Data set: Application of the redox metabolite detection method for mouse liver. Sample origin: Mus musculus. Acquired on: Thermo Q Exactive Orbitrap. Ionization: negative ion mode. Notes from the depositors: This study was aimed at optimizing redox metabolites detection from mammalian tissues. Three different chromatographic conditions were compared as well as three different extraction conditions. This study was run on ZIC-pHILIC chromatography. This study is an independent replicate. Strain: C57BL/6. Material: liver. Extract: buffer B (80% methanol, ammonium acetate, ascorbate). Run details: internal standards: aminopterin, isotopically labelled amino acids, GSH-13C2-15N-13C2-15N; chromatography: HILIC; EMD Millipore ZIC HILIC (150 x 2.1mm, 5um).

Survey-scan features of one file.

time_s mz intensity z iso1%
584 154.948 9.0e4 - -
584 236.031 5.2e4 - -
584 140.978 4.9e4 - -
584 198.990 4.4e4 - -
584 145.014 3.8e4 - -
584 142.051 3.4e4 - -
584 162.960 3.1e4 - -
584 220.065 3.1e4 - -
584 130.051 3.0e4 - -
584 184.968 2.4e4 - -
584 136.033 2.3e4 - -
584 144.976 2.3e4 - -
584 133.014 2.2e4 - -
584 313.985 2.1e4 - -
584 295.886 2.0e4 - -
584 294.052 1.9e4 - -
584 404.105 1.9e4 - -
585 351.094 4.6e4 - -
585 307.115 3.1e4 - -
585 267.072 2.0e4 - -
586 218.067 8.8e4 - -
586 232.925 7.8e4 - -
586 247.094 5.5e4 - -
586 340.042 5.4e4 - -
586 423.030 5.0e4 - -
586 301.066 4.2e4 - -
586 137.987 4.1e4 - -
586 173.958 3.5e4 - -
586 235.954 3.2e4 - -
586 262.093 3.2e4 - -
586 174.955 2.3e4 - -
586 362.024 2.2e4 - -
586 310.902 2.1e4 - -
586 763.118 2.1e4 - -
586 194.005 1.8e4 - -
586 370.870 1.8e4 - -
587 580.048 8.5e4 1 18
587 154.012 6.8e4 - -
587 278.529 5.9e4 - -
587 222.915 4.3e4 - -
